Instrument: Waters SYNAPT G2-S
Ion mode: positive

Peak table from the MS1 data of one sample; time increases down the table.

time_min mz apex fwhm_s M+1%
10.97 245.884 2.3e2 3 -
10.98 167.071 4.8e2 3 -
10.98 183.115 4.3e2 6 -
10.98 397.165 3.7e2 3 -
10.98 99.513 2.3e2 6 -
10.99 827.303 4.4e2 5 -
10.99 284.240 2.8e2 4 -
11.00 124.088 4.7e2 11 -
11.00 413.223 2.6e2 2 -
11.01 116.108 3.0e2 3 -
11.01 77.038 2.8e2 7 -
11.01 314.289 2.3e2 5 -
11.01 332.335 5.7e2 4 -
11.01 311.189 2.8e2 2 -
11.01 397.241 2.8e2 4 -
11.01 171.102 2.7e2 4 -
11.01 388.347 2.6e2 3 -
11.01 225.114 2.4e2 5 -
11.02 192.162 4.5e2 4 -
11.02 239.165 4.0e2 6 -
11.02 453.217 3.8e2 8 -
11.02 329.252 3.6e2 5 -
11.02 417.055 2.8e2 2 -
11.02 295.231 2.5e2 6 -
11.02 219.177 2.5e2 4 -
11.03 381.267 5.6e2 8 -
11.03 321.135 3.2e2 2 -
11.03 448.261 3.1e2 4 -
11.03 330.342 3.1e2 4 -
11.03 270.104 2.6e2 4 -
11.03 91.055 2.4e2 6 -
11.04 341.201 5.3e2 5 -
11.04 380.231 2.3e2 3 -
11.04 309.210 2.3e2 5 -
11.04 381.173 3.4e2 7 -
11.06 366.202 2.8e2 2 -
11.06 174.152 2.3e2 5 -
11.06 298.353 6.2e2 5 -
11.06 307.193 5.9e2 9 -
11.06 379.226 4.5e2 6 -
11.06 365.199 4.4e2 6 -
11.06 199.183 2.3e2 9 -
11.06 353.214 5.4e2 3 -
11.06 559.288 2.5e2 8 -
11.07 325.205 4.4e2 4 -
11.07 229.145 4.0e2 7 -
11.07 576.313 4.0e2 5 39
11.07 279.236 3.5e2 4 -
11.07 645.195 3.3e2 4 -
11.07 289.185 2.8e2 6 -
11.07 257.121 2.5e2 3 -
11.07 213.148 2.3e2 4 -
11.07 245.232 2.6e2 2 -
11.07 244.231 6.1e2 3 -
11.07 373.191 3.9e2 4 -
11.08 236.173 3.7e2 7 -
11.08 161.098 3.0e2 4 -
11.08 141.960 3.0e2 9 -
11.08 341.197 2.5e2 2 -
11.08 170.100 2.3e2 7 -
11.08 200.204 2.3e2 4 -
11.11 284.242 4.5e2 6 -
11.11 182.964 3.2e2 9 -
11.11 102.955 2.9e2 7 -
11.11 309.188 2.4e2 8 -
11.11 200.148 4.3e2 4 -
11.11 209.158 3.0e2 1 -
11.12 112.968 2.8e2 4 -
11.13 250.184 3.4e2 4 -
11.13 435.214 2.5e2 2 -
11.13 233.081 2.4e2 4 -
11.13 371.192 3.8e2 20 -
11.13 117.961 2.7e2 3 -
11.14 365.296 3.1e2 6 -
11.14 317.054 2.8e2 7 -
11.14 267.198 2.6e2 7 -
11.14 413.221 2.5e2 4 -
11.14 163.113 3.3e2 1 -
11.14 219.176 2.4e2 3 -
11.15 387.278 4.7e2 5 -
11.15 357.248 3.5e2 3 -
11.16 223.115 4.1e2 4 -
11.16 671.284 4.1e2 5 45
11.16 140.994 2.7e2 4 -
11.16 729.324 3.3e2 6 -
11.16 257.157 3.3e2 6 -
11.16 295.232 3.0e2 7 -
11.16 193.161 2.6e2 6 -
11.16 706.317 2.6e2 3 -
11.16 277.182 2.6e2 3 -
11.16 319.227 2.4e2 7 -
11.17 184.888 3.9e2 2 -
11.17 173.081 3.3e2 3 -
11.17 398.170 3.3e2 4 -
11.17 225.115 2.8e2 8 -
11.17 429.247 2.5e2 7 -
11.17 273.171 5.5e2 4 -
11.17 309.208 3.9e2 2 -
11.17 842.298 3.5e2 3 -
11.17 170.098 2.3e2 2 -
11.18 338.348 6.1e2 12 -
11.18 265.258 4.4e2 4 -
11.18 392.113 4.3e2 4 -
11.18 689.201 3.8e2 3 -
11.18 671.277 3.6e2 4 -
11.18 113.061 3.2e2 5 -
11.18 323.187 3.1e2 3 -
11.18 301.144 3.0e2 4 -
11.18 312.331 2.9e2 4 -
11.18 375.221 6.2e2 4 -
11.18 271.173 5.9e2 4 -
11.18 841.323 5.1e2 4 -
11.18 341.201 3.2e2 3 -
11.18 293.158 3.1e2 2 -
11.18 460.203 2.8e2 5 -
11.18 219.179 2.8e2 4 -
11.19 673.225 3.3e2 2 -
11.20 283.192 6.0e2 12 -
11.20 732.562 4.7e2 5 -
11.20 820.390 3.5e2 5 -
11.20 279.198 3.3e2 6 -
11.21 98.985 5.9e2 5 -
11.21 218.157 2.4e2 5 -
11.21 293.111 2.5e2 3 -
11.22 301.147 3.4e2 5 -
11.22 209.191 2.8e2 6 -
11.23 285.098 5.1e2 7 -
11.23 436.887 4.3e2 4 -
11.23 200.204 2.3e2 7 -
11.23 344.321 5.7e2 4 -
11.23 171.151 4.3e2 3 -
11.23 355.296 4.2e2 2 -
11.23 285.208 3.0e2 4 -
11.23 281.177 2.8e2 4 -
11.24 233.076 2.7e2 8 -
11.25 263.050 3.7e2 3 -
11.25 441.303 2.8e2 1 -
11.25 236.169 2.6e2 4 -
11.25 341.199 2.6e2 10 -
11.25 324.917 2.5e2 5 -
11.25 182.964 3.4e2 4 -
11.25 121.102 2.8e2 11 -
11.25 177.166 2.7e2 1 -
11.26 323.186 4.0e2 3 -
11.26 281.104 3.9e2 8 -
11.26 197.119 3.8e2 3 -
11.26 229.144 3.8e2 1 -
11.26 263.240 2.4e2 4 -
11.26 327.270 2.8e2 2 -
11.26 241.072 2.5e2 2 -
11.26 253.184 2.4e2 2 -
11.27 240.273 4.7e2 5 -
11.27 289.145 2.9e2 7 -
11.28 163.150 2.5e2 6 -
11.28 339.257 2.4e2 3 -
11.28 261.115 4.1e2 3 -
11.28 219.177 2.5e2 7 -
11.29 285.097 5.1e2 2 -
11.29 338.114 3.3e2 9 -
11.29 291.198 2.6e2 16 -
11.30 209.193 5.7e2 5 -
11.30 322.187 4.2e2 4 -
11.30 669.284 3.3e2 4 -
11.30 211.116 2.6e2 8 -
11.30 141.961 2.5e2 6 -
11.34 1053.413 3.8e2 5 -
11.35 91.055 2.7e2 10 -
11.36 191.182 4.9e2 5 -
11.36 674.481 3.5e2 3 49
11.36 250.183 3.3e2 6 -
11.37 436.354 4.2e2 1 -
11.37 95.086 3.7e2 2 -
11.37 1069.387 2.7e2 8 -
11.37 194.120 2.6e2 7 -
11.37 413.143 5.4e2 8 -
11.37 121.029 3.2e2 3 -
11.37 293.113 3.2e2 16 -
11.37 319.232 3.0e2 4 -
11.37 752.610 2.7e2 2 38
11.37 307.195 2.4e2 4 -
11.37 265.256 3.7e2 6 -
11.37 897.345 2.8e2 2 -
11.38 281.179 3.3e2 4 -
11.38 630.452 2.9e2 2 -
11.38 268.102 2.8e2 1 -
11.38 428.380 2.7e2 4 -
11.38 279.234 2.6e2 1 -
11.38 1070.395 2.3e2 6 -
11.39 586.428 4.4e2 5 -
11.39 881.373 3.2e2 4 -
11.39 364.177 2.8e2 2 -
11.39 312.331 2.7e2 4 -
11.39 241.887 5.8e2 1 -
11.39 413.272 4.4e2 8 -
11.39 281.174 3.3e2 3 -
11.39 219.213 3.2e2 1 -
11.39 250.181 2.8e2 12 -
11.39 576.312 2.5e2 1 -
11.39 270.105 6.1e2 5 -
11.39 141.960 2.9e2 6 -
11.39 319.229 2.9e2 2 -
11.39 269.195 2.5e2 6 -
11.40 277.219 2.5e2 2 -
11.40 841.312 3.8e2 1 -
11.40 357.247 2.9e2 2 -
11.40 268.104 2.8e2 2 -
11.40 98.985 2.6e2 4 -
11.40 302.083 2.6e2 14 -
11.40 112.087 2.5e2 3 -
11.41 263.202 3.8e2 1 -
11.41 283.083 2.6e2 6 -
11.41 171.121 2.6e2 1 -
11.41 97.970 4.7e2 2 -
11.41 137.965 3.9e2 3 -
11.42 542.400 4.3e2 2 -
11.42 281.106 3.1e2 3 -
11.42 824.324 2.9e2 4 -
11.42 320.922 2.9e2 3 -
11.42 233.082 2.7e2 8 -
11.42 432.893 2.5e2 2 -
11.42 126.961 4.0e2 4 -
11.42 177.129 2.4e2 7 -
11.42 211.172 5.0e2 5 -
11.42 122.965 3.6e2 2 -
11.42 498.369 2.9e2 2 -
11.42 357.240 2.7e2 4 -
11.42 150.105 2.6e2 5 -
11.42 504.289 2.5e2 4 -
11.43 158.099 3.3e2 10 -
11.43 223.172 2.6e2 5 -
11.43 451.180 4.0e2 8 -
11.43 339.186 3.4e2 6 -
11.44 261.112 3.2e2 11 -
11.44 135.082 2.8e2 2 -
11.44 271.086 5.1e2 4 -
11.44 365.212 4.4e2 3 -
11.44 325.202 3.6e2 4 -
11.44 542.396 3.1e2 4 -
11.44 281.178 3.0e2 1 -
11.44 509.243 2.9e2 4 -
11.44 547.262 2.8e2 2 -
11.45 255.198 5.7e2 5 -
11.45 563.237 4.5e2 4 34
11.45 325.206 3.9e2 5 -
11.45 498.373 3.3e2 3 -
11.45 95.086 2.8e2 10 -
11.45 265.257 2.5e2 4 -
11.46 547.256 3.3e2 2 -
11.46 99.970 2.7e2 16 -
11.46 428.379 4.3e2 5 -
11.46 337.239 3.0e2 3 -
11.46 284.272 2.9e2 4 -
11.47 199.134 2.8e2 2 -
11.47 444.391 2.7e2 4 -
11.47 413.149 2.5e2 3 -
11.47 112.088 2.4e2 1 -
11.47 356.302 2.4e2 8 -
11.47 251.050 2.3e2 3 -
11.48 293.114 3.6e2 3 -
11.48 182.966 3.6e2 2 -
11.48 398.233 3.2e2 3 -
11.48 748.459 3.1e2 6 -
11.48 121.102 2.7e2 11 -
11.48 219.141 2.4e2 5 -
11.48 481.226 3.2e2 3 -
11.48 289.221 2.5e2 6 -
11.48 227.201 2.4e2 2 -
11.49 324.200 4.2e2 5 -
11.49 283.191 3.0e2 6 -
11.49 841.317 2.9e2 3 -
11.49 454.346 2.5e2 4 -
11.49 411.149 2.8e2 2 -
11.49 365.040 2.8e2 3 -
11.49 350.261 2.7e2 3 -
11.49 341.200 2.4e2 5 -
11.50 465.253 4.1e2 6 -
11.50 358.179 3.8e2 2 -
11.50 505.192 2.7e2 2 -
11.50 435.218 5.4e2 3 -
11.50 427.287 4.0e2 4 -
11.50 431.342 2.6e2 5 -
11.50 298.353 2.5e2 2 -
11.50 237.223 2.4e2 2 -
11.50 415.140 2.4e2 1 -
11.50 398.173 3.7e2 9 -
11.50 329.214 3.6e2 9 -
11.50 137.043 3.5e2 3 -
11.50 149.026 3.4e2 4 -
11.50 219.178 3.3e2 4 -
11.50 122.965 3.2e2 10 -
11.50 317.055 2.5e2 5 -
11.50 273.175 2.5e2 4 -
11.50 308.214 2.3e2 3 -
11.51 413.273 4.3e2 4 -
11.51 295.190 3.8e2 3 -
11.51 577.144 3.6e2 3 -
11.51 250.182 2.9e2 3 -
11.51 429.248 2.8e2 7 -
11.51 704.428 2.6e2 4 -
11.51 372.195 2.5e2 8 -
11.52 295.195 5.4e2 2 -
11.52 457.299 4.6e2 6 -
11.52 197.132 2.6e2 6 -
11.53 293.213 5.0e2 17 -
11.53 236.171 4.7e2 11 -
11.53 182.194 4.4e2 2 -
11.53 203.183 2.6e2 3 -
11.53 357.245 2.6e2 4 -
11.53 790.610 2.5e2 3 -
11.53 457.279 2.4e2 4 -
11.53 505.199 2.3e2 2 -
11.54 279.236 4.1e2 6 -
11.54 135.118 3.0e2 9 -
11.54 271.172 2.7e2 5 -
11.54 173.135 2.6e2 1 -
11.54 451.196 3.7e2 1 -
11.54 435.210 3.5e2 2 -
11.54 417.384 3.0e2 3 -
11.54 179.037 2.6e2 9 -
11.55 308.104 3.9e2 2 -
11.55 102.955 2.6e2 3 -
11.55 309.185 2.4e2 1 -
11.55 250.867 2.3e2 1 -
11.55 395.211 4.5e2 5 -
11.55 321.246 2.9e2 10 -
11.56 175.017 5.5e2 4 -
11.56 209.192 4.3e2 7 -
11.56 217.107 4.0e2 1 -
11.56 214.256 3.9e2 8 -
11.56 572.461 2.4e2 3 -
11.56 790.601 2.3e2 8 -
11.56 451.180 3.8e2 2 -
11.56 173.082 3.2e2 13 -
11.56 309.187 2.9e2 3 -
11.56 295.093 2.4e2 9 -
11.57 416.380 5.6e2 5 -
11.57 291.199 2.6e2 4 -
11.57 440.365 2.5e2 5 -
11.57 251.167 4.4e2 4 -
11.57 427.287 4.2e2 7 -
11.57 350.259 3.6e2 10 -
11.57 126.104 2.6e2 9 -
11.57 393.304 2.6e2 22 -
11.60 96.962 6.0e2 6 -
11.60 122.073 4.8e2 3 -
11.60 358.374 4.4e2 4 -
11.60 233.079 3.7e2 4 -
11.60 165.993 3.6e2 4 -
11.60 295.205 2.9e2 5 -
11.60 163.099 2.9e2 5 -
11.60 295.208 2.6e2 4 -
11.61 237.188 4.0e2 7 -
11.61 125.084 2.5e2 4 -
11.61 437.323 6.1e2 5 45
11.61 421.347 5.2e2 3 -
11.61 119.086 3.4e2 10 -
11.61 105.071 3.3e2 5 -
11.61 138.104 2.8e2 12 -
11.61 265.255 2.8e2 4 -
11.61 413.273 2.7e2 12 -
11.61 352.345 2.5e2 3 -
11.62 181.126 6.0e2 3 -
11.62 228.270 4.4e2 4 -
11.62 783.329 3.7e2 6 -
11.62 767.360 3.5e2 6 -
11.62 653.422 3.0e2 3 -
11.62 399.171 2.7e2 4 -
11.62 411.147 2.7e2 6 -
11.62 200.149 2.6e2 4 -
11.63 347.131 4.8e2 3 -
11.63 195.177 3.3e2 8 -
11.63 414.146 2.7e2 8 -
11.63 646.304 2.4e2 7 -
11.63 662.284 4.2e2 4 -
11.63 215.892 3.9e2 4 -
11.63 358.179 3.8e2 9 -
11.63 297.303 3.2e2 2 -
11.64 255.248 5.2e2 4 -
11.64 605.363 4.3e2 5 -
11.64 209.099 3.7e2 5 -
11.64 369.391 3.2e2 3 -
11.64 646.312 2.9e2 6 -
11.64 621.339 2.5e2 7 -
11.65 305.134 3.9e2 2 -
11.65 144.983 3.7e2 5 -
11.65 697.444 2.5e2 6 -
11.65 179.086 2.5e2 4 -
11.65 314.347 2.5e2 6 -
11.65 251.204 2.4e2 10 -
11.66 435.208 3.7e2 9 -
11.66 293.157 3.5e2 4 -
11.66 155.133 2.9e2 3 -
11.66 229.144 4.8e2 6 -
11.66 449.271 4.5e2 5 -
11.66 253.221 3.3e2 9 -
11.66 285.303 2.9e2 6 -
11.66 121.101 2.8e2 3 -
11.66 295.208 2.7e2 10 -
11.66 450.274 2.3e2 5 -
11.67 293.160 2.8e2 4 -
